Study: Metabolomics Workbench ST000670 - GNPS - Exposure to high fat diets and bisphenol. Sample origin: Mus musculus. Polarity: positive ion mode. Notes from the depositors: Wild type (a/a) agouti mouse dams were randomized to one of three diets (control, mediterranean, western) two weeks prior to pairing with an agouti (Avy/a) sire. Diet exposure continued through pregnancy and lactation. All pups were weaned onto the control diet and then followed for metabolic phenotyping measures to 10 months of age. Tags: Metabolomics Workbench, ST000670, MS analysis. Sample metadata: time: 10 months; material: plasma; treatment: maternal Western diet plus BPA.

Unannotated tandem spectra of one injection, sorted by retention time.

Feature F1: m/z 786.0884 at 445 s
m/z 124.9994, Int. 2
m/z 184.0734, Int. 100
m/z 185.0758, Int. 4
m/z 613.5567, Int. 8
m/z 754.5747, Int. 3
m/z 767.6445, Int. 1
m/z 768.6480, Int. 1
m/z 784.0901, Int. 3

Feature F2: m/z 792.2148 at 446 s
m/z 124.9990, Int. 3
m/z 184.0728, Int. 100
m/z 185.0760, Int. 25
m/z 186.0773, Int. 21
m/z 187.0804, Int. 3
m/z 651.5502, Int. 4
m/z 785.6520, Int. 12
m/z 786.5987, Int. 82
m/z 788.6157, Int. 2
m/z 789.6254, Int. 2
m/z 790.0991, Int. 2

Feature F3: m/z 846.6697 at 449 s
m/z 184.0728, Int. 30
m/z 185.0762, Int. 2
m/z 788.6161, Int. 100
m/z 815.6342, Int. 64
m/z 846.6641, Int. 26

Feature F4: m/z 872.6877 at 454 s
m/z 184.0728, Int. 23
m/z 799.6663, Int. 34
m/z 813.5422, Int. 1
m/z 814.6317, Int. 100
m/z 872.6804, Int. 33

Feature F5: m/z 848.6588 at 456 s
m/z 184.0732, Int. 42
m/z 789.6282, Int. 1
m/z 790.6243, Int. 9
m/z 836.6117, Int. 3
m/z 837.6178, Int. 1
m/z 838.6323, Int. 100
m/z 848.6514, Int. 79

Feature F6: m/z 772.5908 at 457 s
m/z 167.0547, Int. 1
m/z 184.0727, Int. 39
m/z 239.0953, Int. 4
m/z 263.2352, Int. 2
m/z 268.9791, Int. 1
m/z 285.0097, Int. 6
m/z 299.0618, Int. 8
m/z 303.0222, Int. 2
m/z 311.2579, Int. 5
m/z 313.2741, Int. 17
m/z 337.2737, Int. 15
m/z 339.2908, Int. 7
m/z 344.9745, Int. 1
m/z 355.0697, Int. 22
m/z 371.1082, Int. 1
m/z 373.0809, Int. 3
m/z 387.0841, Int. 1
m/z 415.0390, Int. 3
m/z 418.9930, Int. 6
m/z 489.0498, Int. 2
m/z 575.5035, Int. 42
m/z 577.1245, Int. 1
m/z 592.5981, Int. 1
m/z 593.5162, Int. 3
m/z 610.1830, Int. 51
m/z 610.5394, Int. 18
m/z 631.5649, Int. 100
m/z 754.6398, Int. 4

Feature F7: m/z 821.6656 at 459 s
m/z 125.0002, Int. 1
m/z 184.0735, Int. 41
m/z 552.4037, Int. 1
m/z 638.5835, Int. 8
m/z 761.4233, Int. 3
m/z 762.5790, Int. 15
m/z 763.6066, Int. 4
m/z 814.6313, Int. 100

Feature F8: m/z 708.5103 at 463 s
m/z 339.2919, Int. 4
m/z 361.2843, Int. 3
m/z 439.2051, Int. 3
m/z 440.2065, Int. 2
m/z 441.2074, Int. 2
m/z 495.2639, Int. 14
m/z 496.2715, Int. 4
m/z 497.2713, Int. 3
m/z 551.3284, Int. 21
m/z 552.3289, Int. 3
m/z 553.3537, Int. 2
m/z 567.5591, Int. 3
m/z 601.5157, Int. 4
m/z 607.3920, Int. 26
m/z 609.3926, Int. 6
m/z 619.5325, Int. 1
m/z 625.5150, Int. 4
m/z 636.5586, Int. 2
m/z 643.5306, Int. 4
m/z 660.5616, Int. 5
m/z 663.4554, Int. 67
m/z 665.4679, Int. 18
m/z 665.5084, Int. 21
m/z 665.5881, Int. 2
m/z 667.2441, Int. 2
m/z 685.4334, Int. 75
m/z 685.5120, Int. 2
m/z 708.5129, Int. 100

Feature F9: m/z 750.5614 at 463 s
m/z 88.1118, Int. 9
m/z 184.0743, Int. 2
m/z 495.2621, Int. 3
m/z 551.3264, Int. 4
m/z 580.5379, Int. 7
m/z 607.3890, Int. 5
m/z 663.4523, Int. 10
m/z 665.5266, Int. 1
m/z 685.4370, Int. 5
m/z 708.5137, Int. 10
m/z 721.5056, Int. 100
m/z 721.5984, Int. 1
m/z 750.5579, Int. 54

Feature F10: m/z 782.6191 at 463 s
m/z 184.0723, Int. 74
m/z 250.2507, Int. 8
m/z 389.3036, Int. 3
m/z 390.3066, Int. 7
m/z 391.3110, Int. 4
m/z 392.2924, Int. 3
m/z 393.2955, Int. 3
m/z 590.5886, Int. 9
m/z 599.5024, Int. 3
m/z 627.5711, Int. 10
m/z 641.5863, Int. 100
m/z 711.5278, Int. 3
m/z 721.5142, Int. 11
m/z 723.4883, Int. 7
m/z 750.5562, Int. 11
m/z 752.6373, Int. 26
m/z 768.5895, Int. 13
m/z 770.6023, Int. 18
m/z 770.6506, Int. 8
m/z 780.0556, Int. 3

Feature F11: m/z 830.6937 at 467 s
m/z 124.9959, Int. 3
m/z 184.0737, Int. 35
m/z 185.0747, Int. 4
m/z 186.0745, Int. 3
m/z 385.2737, Int. 92
m/z 446.3403, Int. 56
m/z 508.2818, Int. 7
m/z 520.3849, Int. 3
m/z 641.5095, Int. 100
m/z 641.5861, Int. 6
m/z 647.4989, Int. 12
m/z 667.6311, Int. 3
m/z 668.6506, Int. 10
m/z 689.5814, Int. 37
m/z 770.5361, Int. 8
m/z 770.6113, Int. 3
m/z 770.6564, Int. 3
m/z 771.4937, Int. 5
m/z 772.6257, Int. 10
m/z 812.5834, Int. 5
m/z 812.7051, Int. 3
m/z 827.9063, Int. 5

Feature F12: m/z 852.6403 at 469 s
m/z 124.9992, Int. 2
m/z 184.0732, Int. 73
m/z 793.5723, Int. 3
m/z 795.6747, Int. 6
m/z 811.0643, Int. 1
m/z 813.6826, Int. 80
m/z 852.6471, Int. 100

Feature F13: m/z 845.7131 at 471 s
m/z 184.0729, Int. 14
m/z 652.5981, Int. 19
m/z 758.5699, Int. 1
m/z 776.5898, Int. 31
m/z 786.5466, Int. 2
m/z 787.6649, Int. 64
m/z 835.6615, Int. 100
m/z 845.7114, Int. 9

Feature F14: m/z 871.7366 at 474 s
m/z 184.0724, Int. 32
m/z 604.5988, Int. 2
m/z 766.6516, Int. 2
m/z 784.6646, Int. 1
m/z 789.5660, Int. 1
m/z 790.6301, Int. 37
m/z 795.6770, Int. 1
m/z 811.5518, Int. 2
m/z 811.6489, Int. 2
m/z 812.5665, Int. 5
m/z 813.6822, Int. 100
m/z 848.6485, Int. 92
m/z 871.7440, Int. 22

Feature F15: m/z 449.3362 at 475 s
m/z 59.0634, Int. 100
m/z 449.3328, Int. 29

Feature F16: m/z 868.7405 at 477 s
m/z 59.0620, Int. 2
m/z 184.0725, Int. 17
m/z 185.0770, Int. 3
m/z 252.2667, Int. 4
m/z 264.2682, Int. 57
m/z 282.2795, Int. 5
m/z 340.3578, Int. 2
m/z 444.3315, Int. 1
m/z 574.5905, Int. 4
m/z 586.5907, Int. 19
m/z 588.6039, Int. 6
m/z 604.6022, Int. 55
m/z 622.6119, Int. 3
m/z 630.6108, Int. 3
m/z 641.5803, Int. 2
m/z 643.5908, Int. 12
m/z 766.6533, Int. 100
m/z 784.5916, Int. 17
m/z 784.6628, Int. 17
m/z 792.6700, Int. 8
m/z 810.5972, Int. 31
m/z 810.6778, Int. 3
m/z 868.7311, Int. 56

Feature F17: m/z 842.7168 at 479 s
m/z 184.0727, Int. 80
m/z 264.2686, Int. 15
m/z 282.2790, Int. 2
m/z 612.6094, Int. 7
m/z 627.5876, Int. 3
m/z 630.6199, Int. 18
m/z 669.6124, Int. 4
m/z 751.5185, Int. 3
m/z 751.5823, Int. 3
m/z 766.6566, Int. 4
m/z 784.5829, Int. 7
m/z 792.6711, Int. 44
m/z 810.5972, Int. 100

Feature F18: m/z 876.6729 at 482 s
m/z 184.0729, Int. 21
m/z 789.6184, Int. 1
m/z 808.5936, Int. 1
m/z 818.6510, Int. 7
m/z 832.5755, Int. 3
m/z 832.6633, Int. 6
m/z 866.6602, Int. 100
m/z 876.6815, Int. 72

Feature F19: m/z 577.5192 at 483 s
m/z 67.0572, Int. 1
m/z 85.1007, Int. 2
m/z 123.1162, Int. 1
m/z 135.1153, Int. 1
m/z 149.0219, Int. 18
m/z 149.1310, Int. 1
m/z 167.0322, Int. 4
m/z 264.2642, Int. 1
m/z 265.2494, Int. 1
m/z 265.2697, Int. 8
m/z 279.1555, Int. 8
m/z 369.3481, Int. 12
m/z 383.3318, Int. 3
m/z 383.3479, Int. 4
m/z 391.2845, Int. 21
m/z 413.2653, Int. 3
m/z 478.3890, Int. 6
m/z 577.5197, Int. 100

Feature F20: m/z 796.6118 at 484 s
m/z 184.0726, Int. 24
m/z 617.5854, Int. 3
m/z 655.6029, Int. 6
m/z 758.5532, Int. 2
m/z 758.5786, Int. 3
m/z 758.6050, Int. 1
m/z 790.6308, Int. 100
m/z 796.6222, Int. 14

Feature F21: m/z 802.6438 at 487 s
m/z 124.9996, Int. 2
m/z 184.0734, Int. 100
m/z 185.0762, Int. 9
m/z 783.6758, Int. 2
m/z 784.6807, Int. 2
m/z 800.1085, Int. 2

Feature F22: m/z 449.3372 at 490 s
m/z 59.0623, Int. 100
m/z 59.0917, Int. 2
m/z 149.0234, Int. 41
m/z 177.0015, Int. 2
m/z 177.0416, Int. 10
m/z 195.0185, Int. 18
m/z 195.0516, Int. 24
m/z 205.0844, Int. 3
m/z 219.0560, Int. 35
m/z 219.0786, Int. 2
m/z 219.0911, Int. 5
m/z 279.0937, Int. 74
m/z 279.1253, Int. 2
m/z 449.3369, Int. 40

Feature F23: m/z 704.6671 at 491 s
m/z 59.0636, Int. 3
m/z 262.2528, Int. 3
m/z 264.2690, Int. 2
m/z 419.3486, Int. 1
m/z 475.4174, Int. 2
m/z 550.6268, Int. 6
m/z 610.5900, Int. 2
m/z 628.6031, Int. 26
m/z 646.5205, Int. 1
m/z 646.6152, Int. 6
m/z 650.6364, Int. 3
m/z 668.4949, Int. 1
m/z 668.5919, Int. 100
m/z 668.6593, Int. 4
m/z 669.5304, Int. 2
m/z 704.6655, Int. 15

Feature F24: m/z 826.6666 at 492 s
m/z 184.0727, Int. 18
m/z 250.2516, Int. 3
m/z 252.2687, Int. 2
m/z 264.2690, Int. 22
m/z 282.2772, Int. 3
m/z 369.3546, Int. 1
m/z 391.2852, Int. 2
m/z 588.6079, Int. 2
m/z 600.6088, Int. 8
m/z 602.6252, Int. 3
m/z 618.6198, Int. 34
m/z 618.6630, Int. 1
m/z 636.6288, Int. 3
m/z 643.6011, Int. 5
m/z 657.6112, Int. 3
m/z 668.5880, Int. 3
m/z 685.6082, Int. 2
m/z 704.6823, Int. 1
m/z 778.1915, Int. 1
m/z 780.6711, Int. 68
m/z 784.5820, Int. 23
m/z 784.6949, Int. 1
m/z 798.5372, Int. 1
m/z 798.6106, Int. 4
m/z 798.6832, Int. 26
m/z 809.5971, Int. 1
m/z 824.0093, Int. 1
m/z 826.6682, Int. 100

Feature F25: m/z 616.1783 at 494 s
m/z 221.1146, Int. 2
m/z 553.4565, Int. 80
m/z 557.1696, Int. 17
m/z 574.6771, Int. 2
m/z 576.5341, Int. 100
m/z 589.3109, Int. 2
m/z 589.4536, Int. 15
m/z 589.4753, Int. 2
m/z 589.5305, Int. 90
m/z 616.1768, Int. 79

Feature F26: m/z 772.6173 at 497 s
m/z 184.0736, Int. 22
m/z 339.2950, Int. 1
m/z 369.3507, Int. 3
m/z 415.3272, Int. 1
m/z 593.5872, Int. 79
m/z 616.1735, Int. 15
m/z 617.1823, Int. 3
m/z 617.6138, Int. 3
m/z 631.6047, Int. 32
m/z 662.6073, Int. 1
m/z 676.2332, Int. 2
m/z 714.5412, Int. 1
m/z 714.5856, Int. 7
m/z 732.2798, Int. 1
m/z 734.4325, Int. 2
m/z 734.5839, Int. 100
m/z 772.6149, Int. 92

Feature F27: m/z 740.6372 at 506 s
m/z 350.3444, Int. 1
m/z 369.3481, Int. 3
m/z 371.3600, Int. 2
m/z 407.2552, Int. 3
m/z 453.3572, Int. 1
m/z 467.3717, Int. 33
m/z 529.4514, Int. 3
m/z 551.5063, Int. 13
m/z 574.5252, Int. 1
m/z 579.5331, Int. 100
m/z 587.5058, Int. 2
m/z 631.6396, Int. 2
m/z 636.6025, Int. 2
m/z 653.3164, Int. 6
m/z 681.4988, Int. 2
m/z 694.3398, Int. 2
m/z 694.5395, Int. 15
m/z 694.5914, Int. 3
m/z 694.6313, Int. 1
m/z 694.6696, Int. 3
m/z 740.6375, Int. 51

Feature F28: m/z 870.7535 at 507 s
m/z 59.0623, Int. 2
m/z 184.0720, Int. 10
m/z 252.2677, Int. 2
m/z 264.2673, Int. 13
m/z 282.2744, Int. 1
m/z 467.3737, Int. 4
m/z 577.5247, Int. 1
m/z 579.5292, Int. 2
m/z 579.5538, Int. 1
m/z 605.5469, Int. 2
m/z 614.6200, Int. 7
m/z 616.6360, Int. 3
m/z 632.6324, Int. 5
m/z 653.5423, Int. 1
m/z 735.5652, Int. 2
m/z 740.5531, Int. 1
m/z 740.6395, Int. 6
m/z 782.5645, Int. 2
m/z 783.5782, Int. 4
m/z 794.5379, Int. 3
m/z 794.6003, Int. 14
m/z 794.6838, Int. 100
m/z 794.7505, Int. 2
m/z 812.6073, Int. 7
m/z 812.6422, Int. 2
m/z 812.6761, Int. 3
m/z 838.6874, Int. 1
m/z 870.7466, Int. 78

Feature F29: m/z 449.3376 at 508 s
m/z 59.0624, Int. 52
m/z 149.0948, Int. 4
m/z 151.0741, Int. 4
m/z 163.1128, Int. 5
m/z 165.0911, Int. 23
m/z 165.1183, Int. 2
m/z 177.0857, Int. 2
m/z 177.0914, Int. 4
m/z 187.1088, Int. 3
m/z 191.1031, Int. 2
m/z 191.1128, Int. 3
m/z 201.1286, Int. 4
m/z 205.1201, Int. 4
m/z 219.1363, Int. 7
m/z 275.2200, Int. 5
m/z 383.3401, Int. 1
m/z 411.3669, Int. 3
m/z 429.3194, Int. 4
m/z 429.3730, Int. 100

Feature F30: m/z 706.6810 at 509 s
m/z 59.0624, Int. 20
m/z 264.2683, Int. 10
m/z 282.2769, Int. 1
m/z 369.3489, Int. 1
m/z 381.2970, Int. 1
m/z 439.1986, Int. 1
m/z 491.4195, Int. 1
m/z 495.2612, Int. 3
m/z 551.3268, Int. 4
m/z 600.5901, Int. 1
m/z 604.5970, Int. 3
m/z 607.3904, Int. 3
m/z 612.6046, Int. 5
m/z 612.6406, Int. 1
m/z 630.6204, Int. 31
m/z 644.5841, Int. 2
m/z 648.6273, Int. 5
m/z 662.6401, Int. 3
m/z 663.4550, Int. 9
m/z 680.4562, Int. 1
m/z 680.4902, Int. 2
m/z 680.5723, Int. 2
m/z 680.5902, Int. 1
m/z 680.6650, Int. 56
m/z 689.5758, Int. 1
m/z 704.3931, Int. 1
m/z 704.4254, Int. 1
m/z 706.6799, Int. 100
